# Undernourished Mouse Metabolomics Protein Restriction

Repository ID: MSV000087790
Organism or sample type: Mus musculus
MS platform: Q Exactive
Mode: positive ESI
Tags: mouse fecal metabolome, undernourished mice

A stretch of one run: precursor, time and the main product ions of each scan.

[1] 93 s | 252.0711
229.055:20 187.008:30 168.066:3 144.961:100 126.950:7 116.966:54 98.956:8 91.915:3 80.945:7

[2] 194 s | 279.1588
219.056:49 201.046:40 173.051:9 149.023:100 145.049:13 127.039:11 121.028:4 109.028:4 99.080:39 97.028:10 85.028:46 81.070:55 57.070:6 57.034:4

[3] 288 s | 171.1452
171.145:97 148.973:23 130.963:13 125.957:5 125.093:8 111.078:14 107.948:4 93.067:6 89.938:11 89.069:95 83.083:34 72.043:100 69.068:4 55.053:23

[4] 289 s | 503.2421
503.241:15 397.202:3 366.160:34 272.121:100 260.121:8 257.098:3 254.111:7 212.101:5 200.102:4 154.082:8 138.088:31 120.078:3 107.046:31 94.063:3

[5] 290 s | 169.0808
169.081:10 158.035:5 141.134:5 136.994:5 127.071:9 123.076:54 111.041:23 109.061:100 103.137:5 95.082:9 81.067:57 79.052:14 67.052:5 64.071:5

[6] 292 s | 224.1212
224.121:100 200.967:4 165.049:40 159.964:4 155.969:4 121.061:25 119.045:10 113.960:7 105.041:3 93.067:70 91.051:18 79.052:23 60.079:9 58.063:12

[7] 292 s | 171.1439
171.143:100 148.972:22 130.962:9 125.957:4 125.092:10 111.077:14 107.947:7 93.067:6 89.937:7 89.068:98 83.083:36 72.935:5 72.042:96 55.053:20

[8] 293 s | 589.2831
589.281:35 465.211:3 394.720:2 346.180:3 343.154:100 283.134:3 269.120:3 262.796:2 225.131:6 224.124:2 211.116:6 180.096:3 164.066:14 136.071:14

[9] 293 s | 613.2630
516.280:19 498.273:41 480.262:59 462.252:100 337.241:35 319.231:23 227.136:15 213.156:11 209.125:23 208.057:13 199.142:11 159.112:11 145.097:11 126.018:68

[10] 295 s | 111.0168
97.006:60 93.067:8 93.042:4 88.001:100 87.002:4 83.058:6 78.996:5 77.087:4 70.063:7 68.047:4 55.053:5

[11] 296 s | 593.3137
593.312:77 469.242:6 468.233:11 345.160:11 344.160:100 343.154:61 285.150:29 283.135:6 271.135:7 225.131:10 212.123:7 211.116:14 164.065:14 136.071:14

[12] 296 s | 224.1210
224.121:100 200.966:3 165.049:35 155.969:4 121.061:24 119.045:8 113.960:5 105.041:3 95.046:3 93.067:58 91.051:16 79.052:18 60.079:8 58.063:13

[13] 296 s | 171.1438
171.144:95 148.972:17 130.962:9 125.092:9 111.077:11 107.947:4 107.082:4 93.066:3 89.937:9 89.068:80 83.083:28 72.042:100 69.068:4 55.053:28

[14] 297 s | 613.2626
516.282:22 498.272:49 480.261:58 462.252:100 337.241:42 319.231:20 227.136:15 213.157:11 209.126:22 208.057:18 199.142:16 159.112:13 133.097:12 126.018:69

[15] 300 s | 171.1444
171.144:93 148.972:18 130.962:9 125.092:8 111.077:9 107.947:7 107.082:4 89.937:9 89.068:79 83.083:28 79.052:4 72.042:100 69.068:5 55.053:26

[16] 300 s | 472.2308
472.229:9 347.150:27 303.161:20 180.097:100 168.061:6 162.087:2 140.066:1 138.087:5 136.108:2 124.072:11 121.085:2 120.077:4 108.041:6 96.078:2

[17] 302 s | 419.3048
150.000:6 149.019:82 127.145:12 85.099:43 73.886:6 71.084:100 57.069:52

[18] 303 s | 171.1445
171.145:100 148.973:15 148.069:3 130.963:4 125.093:7 111.078:10 111.041:4 93.068:3 89.937:5 89.069:89 83.083:29 81.068:3 72.043:97 55.053:23

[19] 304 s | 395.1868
395.186:100 272.121:53 271.113:96 270.105:6 255.083:4 254.110:8 236.100:6 226.117:45 212.102:29 198.086:18 194.092:4 124.073:25 121.085:5 120.078:17

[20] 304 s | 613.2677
516.285:19 498.276:45 480.265:55 462.256:100 337.244:32 319.234:17 227.137:14 213.159:9 209.127:18 208.059:11 199.143:10 185.127:9 159.113:10 126.019:57

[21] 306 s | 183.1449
159.965:4 156.134:8 141.955:3 131.971:5 123.077:4 113.961:14 100.073:4 97.966:2 85.063:2 72.935:5 72.079:100 57.069:17 56.941:5 55.053:2

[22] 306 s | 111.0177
97.007:59 93.067:4 90.023:3 88.002:100 83.058:3 78.997:8 73.024:3 70.063:6 69.068:3 68.048:5 55.053:3 51.011:2

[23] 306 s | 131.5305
116.969:4 115.961:8 103.052:2 97.007:26 89.113:2 88.002:44 86.094:100 78.997:4 72.935:2 69.068:6 67.945:1 64.919:1

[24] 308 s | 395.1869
395.187:98 272.121:54 271.113:100 270.104:5 254.110:8 236.102:4 226.117:35 212.102:30 211.093:5 198.087:15 141.865:4 124.072:20 120.078:18 96.079:6

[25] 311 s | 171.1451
171.145:100 148.973:13 130.963:8 125.093:8 113.056:6 111.078:7 107.948:4 93.068:8 89.938:8 89.069:85 83.083:33 72.043:93 69.068:4 55.053:26

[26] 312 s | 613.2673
516.285:21 498.275:49 480.265:60 462.255:100 337.244:38 319.234:19 227.137:17 213.158:13 209.127:21 208.058:14 199.143:13 159.113:13 126.019:67 119.083:12

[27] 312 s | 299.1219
299.121:100 194.079:3 167.068:5 157.141:2 105.042:88 95.083:3 95.047:66 91.039:15 81.068:3 81.031:5 77.037:12 55.017:3 53.038:46 51.022:4

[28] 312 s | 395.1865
395.186:92 272.121:54 271.113:100 270.105:4 254.111:8 226.117:36 212.102:30 211.092:5 198.086:11 194.092:5 124.072:26 120.078:8 96.078:5 81.068:4

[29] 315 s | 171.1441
171.144:100 153.086:3 148.973:14 130.963:7 125.092:6 111.077:11 107.947:6 93.067:4 89.937:8 89.068:95 85.070:3 83.083:31 72.042:100 55.053:22

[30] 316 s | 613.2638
516.283:19 498.273:42 480.263:50 462.253:100 337.242:34 319.232:20 227.136:15 213.157:10 209.126:17 208.057:13 199.142:12 159.112:12 157.096:10 126.018:63

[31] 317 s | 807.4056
701.368:14 670.331:11 595.332:6 463.822:7 345.167:12 344.163:29 343.155:10 303.160:15 285.149:6 272.120:15 181.100:8 180.096:100 166.082:8 124.071:12

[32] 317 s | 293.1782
293.176:12 275.166:6 168.097:100 151.108:7 150.087:14 126.087:10 108.078:71 107.083:7 105.067:5 95.047:11 93.067:7 83.083:11 67.053:8 55.053:11

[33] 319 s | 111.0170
97.007:55 93.067:7 93.042:4 88.002:100 87.001:5 83.058:3 81.067:3 78.997:5 70.063:6 63.930:3 55.053:6

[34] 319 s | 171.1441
171.144:100 148.972:11 135.113:5 130.962:7 125.092:5 111.077:11 109.098:13 107.082:4 93.067:4 89.937:7 89.068:82 83.083:29 72.042:91 55.053:25

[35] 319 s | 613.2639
516.283:22 498.273:46 480.263:57 462.253:100 337.242:35 319.232:20 227.136:16 209.126:20 208.057:13 199.142:14 159.112:14 157.096:12 126.018:64 107.082:12

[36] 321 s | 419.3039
367.336:8 278.805:6 149.019:88 127.145:9 95.083:6 85.099:50 71.084:100 62.983:5 57.068:56

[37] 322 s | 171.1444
171.144:100 148.973:11 130.963:4 125.092:5 113.056:4 111.077:9 109.098:5 107.947:5 89.937:5 89.068:85 83.083:28 79.052:4 72.042:92 55.053:23

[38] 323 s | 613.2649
516.284:20 498.274:46 480.263:53 462.253:100 337.242:37 319.232:21 227.136:15 213.157:9 209.127:22 208.058:11 199.142:12 159.112:14 157.097:12 126.018:65

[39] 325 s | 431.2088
414.181:27 335.943:8 289.172:17 271.161:10 191.100:32 165.793:7 151.071:100 126.018:36 123.113:8 123.077:13 107.082:7 95.083:12 93.067:6 67.052:8

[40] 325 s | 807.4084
595.328:11 593.314:46 468.235:11 345.167:13 344.161:77 343.155:47 303.162:14 285.151:15 211.116:6 181.100:6 180.097:100 164.066:12 138.088:7 124.072:7

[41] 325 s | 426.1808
426.183:31 311.210:7 301.172:30 273.176:7 203.101:17 189.086:7 165.086:100 149.092:8 137.092:10 126.018:8 109.098:8 95.083:8 81.068:9 55.053:9

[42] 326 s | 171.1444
171.144:100 153.087:2 148.973:13 111.077:5 111.041:3 109.098:5 106.032:3 93.067:3 89.937:3 89.068:91 83.083:30 72.042:100 69.955:2 55.053:19

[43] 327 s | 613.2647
516.283:17 498.273:39 480.263:53 462.253:100 337.242:32 319.233:18 227.137:14 209.126:18 208.057:14 199.143:12 159.112:12 157.097:9 145.097:10 126.018:57

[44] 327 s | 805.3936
805.392:12 593.313:8 591.300:40 468.236:11 344.163:12 343.155:100 303.161:22 285.151:6 272.120:7 225.132:7 180.097:60 164.066:13 136.072:7 124.072:8

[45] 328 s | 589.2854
589.284:100 466.217:7 465.212:35 464.204:70 421.223:7 406.200:21 405.192:10 392.186:9 348.197:28 346.180:87 333.173:40 318.151:9 299.129:14 211.117:8

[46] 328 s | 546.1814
267.078:24 267.050:1 249.068:3 231.058:3 127.035:8 109.025:1 107.046:36 105.030:100 97.025:2 95.046:3 79.052:2 77.036:1 69.032:9 53.037:2

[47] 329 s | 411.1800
393.167:8 291.162:30 286.099:20 277.208:6 273.152:23 268.088:7 226.078:8 224.100:5 166.081:100 148.071:42 121.025:18 106.062:15 81.067:5 67.052:6

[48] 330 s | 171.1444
171.144:99 148.973:9 130.963:3 125.092:4 111.077:4 107.947:4 93.067:4 89.938:5 89.068:100 83.999:2 83.083:29 72.042:91 66.899:2 55.053:26

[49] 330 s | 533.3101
480.265:91 462.253:100 337.243:41 319.233:15 227.136:18 209.126:18 199.142:15 159.112:14 157.097:16 145.097:17 126.018:79 119.082:14 107.082:15 81.067:12

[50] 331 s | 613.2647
516.285:19 498.273:59 480.263:61 462.253:100 337.243:37 319.233:18 227.137:18 209.126:21 208.058:15 199.142:13 159.112:10 157.096:11 126.018:72 107.083:11

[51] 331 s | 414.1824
289.171:12 276.118:5 271.161:6 252.140:3 191.101:17 177.085:4 151.071:100 126.018:33 123.077:10 118.896:2 95.083:10 81.068:3 69.068:6 67.052:5

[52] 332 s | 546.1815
480.274:5 449.918:5 324.377:6 267.079:28 206.014:5 164.025:5 127.034:5 107.083:5 107.046:38 105.030:100 69.032:5

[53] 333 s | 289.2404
286.295:4 244.183:16 226.173:100 180.169:10 163.143:5 149.129:3 95.083:7 83.083:4 81.067:4 75.028:3 67.052:4 58.064:4 55.920:3

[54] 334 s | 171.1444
171.144:100 148.973:8 125.910:3 125.092:3 111.077:5 107.948:5 89.937:3 89.068:84 83.083:25 72.042:89 55.053:20

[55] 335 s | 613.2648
516.284:16 498.273:41 480.263:54 462.253:100 337.242:31 319.233:18 227.136:16 213.158:11 209.126:22 208.058:17 199.142:14 185.127:11 159.112:11 126.018:61

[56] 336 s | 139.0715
139.071:100 121.098:3 116.969:11 113.960:3 97.062:13 93.067:3 79.052:2 69.068:2 69.032:2 57.933:4

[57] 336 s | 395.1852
395.184:100 272.120:57 271.112:100 270.104:7 255.081:4 254.110:9 226.116:40 212.101:32 211.093:4 198.085:18 124.072:22 121.085:4 120.077:13 96.078:5

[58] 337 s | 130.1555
130.156:100 113.961:3 88.110:51 87.002:20 86.094:2 84.079:2 84.043:2 77.997:3 74.094:11 74.022:8 70.063:2 57.917:1 57.069:8 56.901:1

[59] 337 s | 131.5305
116.969:3 115.961:12 106.012:2 97.007:29 88.110:2 88.073:2 88.002:69 86.094:100 86.057:1 78.997:5 69.068:5 61.902:1 60.043:2

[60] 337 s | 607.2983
357.135:4 291.163:33 273.153:6 224.823:2 180.098:3 166.082:100 148.072:46 106.063:8 103.908:2 94.064:2

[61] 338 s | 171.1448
171.144:100 148.973:9 130.963:4 125.093:5 111.077:6 107.082:3 93.067:3 89.937:3 89.069:76 83.083:23 72.042:98 55.053:20

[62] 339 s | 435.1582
435.157:100 432.479:7 420.446:7 271.161:7 149.181:7 99.042:10 97.062:11 87.038:5 55.053:5

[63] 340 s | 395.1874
395.187:99 289.148:8 272.122:76 271.114:100 255.084:6 254.111:9 229.128:7 226.117:42 212.102:33 198.087:16 124.073:25 120.078:17 107.047:7 96.078:5

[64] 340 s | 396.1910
396.191:80 289.148:6 273.126:30 272.120:100 271.114:54 254.111:7 227.120:18 226.118:22 213.105:11 212.102:21 198.086:10 124.073:16 120.078:19 107.047:6

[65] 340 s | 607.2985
304.841:2 291.163:41 291.133:4 273.151:4 238.003:2 166.082:100 164.067:3 149.061:2 148.072:55 106.063:7 88.094:2

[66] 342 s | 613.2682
516.287:18 498.276:46 480.266:55 462.256:100 337.244:35 319.234:18 227.138:13 213.158:11 209.127:21 208.059:12 199.144:13 159.113:11 157.097:11 126.019:73

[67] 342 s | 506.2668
373.264:85 355.254:100 213.159:9 171.113:8 159.113:11 145.097:12 133.098:12 131.082:7 119.083:15 107.083:13 105.067:11 95.083:13 93.068:12 81.068:15

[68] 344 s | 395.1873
395.187:88 272.121:64 271.114:100 270.106:4 255.083:3 254.111:8 236.101:4 226.117:38 212.102:34 211.094:4 198.087:18 124.073:23 121.085:4 120.078:13

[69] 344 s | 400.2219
400.221:44 294.182:33 293.179:29 275.140:43 274.137:41 214.117:21 169.101:42 168.098:100 150.088:26 109.081:23 108.078:90 108.050:23 107.047:85 55.053:17

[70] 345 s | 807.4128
807.415:9 701.371:8 595.339:12 593.319:17 470.253:8 345.170:8 344.164:44 343.156:22 305.178:7 303.163:20 285.152:13 272.121:7 180.098:100 124.073:7

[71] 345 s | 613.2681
516.287:19 498.276:47 480.266:56 462.256:100 337.244:40 319.234:21 227.138:14 209.128:22 208.058:14 199.143:13 185.128:10 159.113:12 126.019:66 107.083:10

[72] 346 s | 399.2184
399.218:38 293.179:43 275.169:17 274.137:63 273.125:11 214.117:24 180.098:7 168.098:100 150.088:26 126.088:13 108.078:75 107.047:69 83.083:18 55.053:13

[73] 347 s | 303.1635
303.163:100 288.136:5 244.147:7 243.143:59 230.136:6 228.120:6 227.112:4 215.149:5 215.113:8 180.098:10 174.087:4 166.082:11 148.072:8 124.073:11

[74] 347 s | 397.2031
397.202:14 272.121:100 257.097:1 254.112:2 226.117:2 212.102:7 198.086:4 197.079:2 196.108:3 150.088:3 126.088:9 107.047:1 83.084:14 55.053:9

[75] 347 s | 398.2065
398.205:14 313.854:4 273.125:85 272.122:100 213.106:4 212.102:9 198.086:5 197.111:7 196.108:5 179.066:5 150.087:5 126.088:11 83.083:20 55.053:18

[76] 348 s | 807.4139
807.406:14 701.369:7 595.334:8 593.318:22 589.197:5 470.249:9 410.214:6 345.172:7 344.164:32 343.158:20 303.163:21 285.154:8 180.098:100 124.073:7

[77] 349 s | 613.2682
516.288:16 498.277:45 480.266:53 462.256:100 337.244:33 319.235:18 227.138:17 209.128:19 208.059:12 199.143:12 159.113:11 157.098:12 126.019:61 107.083:11

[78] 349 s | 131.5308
116.969:6 115.961:16 106.012:2 100.010:2 97.007:47 89.113:3 88.002:97 87.002:3 86.094:100 78.997:4 69.068:6

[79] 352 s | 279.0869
279.087:100 219.052:39 201.042:23 173.047:6 149.020:56 121.026:3 113.094:2 109.099:4 95.083:10 93.068:2 81.068:10 67.053:13 57.069:3 55.053:3

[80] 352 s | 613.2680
516.287:21 498.277:46 480.266:54 462.256:100 337.245:31 319.234:19 227.138:15 213.159:10 209.127:18 208.059:13 199.144:12 159.113:10 145.098:10 126.019:56

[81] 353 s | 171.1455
171.145:97 148.973:6 124.847:3 113.087:2 113.057:3 111.078:4 107.100:2 101.020:2 89.938:4 89.069:94 83.084:30 72.043:100 55.053:24 53.931:2

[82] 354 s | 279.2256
279.225:22 261.215:6 219.052:93 201.042:59 183.032:5 173.047:10 149.020:100 121.026:6 109.099:6 95.083:24 93.067:5 81.068:30 67.053:25 57.069:6

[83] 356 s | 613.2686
516.286:19 498.276:43 480.267:54 462.256:100 337.244:33 319.234:20 227.138:18 209.128:24 208.059:12 199.144:16 159.113:13 157.097:11 126.019:63 119.083:12

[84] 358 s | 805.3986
805.394:18 699.358:19 593.324:13 591.302:10 468.237:29 344.165:44 343.157:74 303.163:36 285.152:15 272.121:23 180.097:100 164.067:16 138.088:10 124.073:17

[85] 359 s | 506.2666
373.265:79 355.254:100 213.158:11 193.118:9 159.113:18 145.098:24 133.098:13 119.083:17 107.083:15 105.068:16 97.063:10 95.083:18 93.068:18 81.068:20

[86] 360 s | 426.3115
373.265:53 355.254:100 229.174:11 165.087:8 159.113:10 147.113:9 145.097:9 133.098:7 121.098:7 119.083:11 107.083:10 105.067:8 95.083:12 81.068:16

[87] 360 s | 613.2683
516.286:23 498.277:46 480.266:56 462.256:100 337.244:33 319.234:17 227.138:16 213.158:11 209.128:17 208.059:13 199.143:12 159.113:10 126.019:58 107.083:10

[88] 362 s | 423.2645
423.264:19 405.254:100 341.240:15 159.113:13 145.098:14 135.114:10 133.098:17 121.099:11 119.083:11 107.083:16 105.067:15 95.083:28 93.068:21 81.068:14

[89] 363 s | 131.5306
117.995:1 116.969:4 115.961:15 97.007:50 89.113:3 88.110:2 88.002:96 86.094:100 78.997:5 69.068:6

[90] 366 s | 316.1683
299.141:9 240.876:6 125.057:16 123.078:10 121.098:7 111.041:100 109.062:26 105.067:7 97.063:18 95.083:10 93.068:10 81.068:24 79.052:13 67.053:6

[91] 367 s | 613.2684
516.287:18 498.277:53 480.266:55 462.256:100 337.245:37 319.234:16 227.138:17 213.158:13 209.127:20 208.059:16 199.144:13 159.114:12 157.098:11 126.019:65
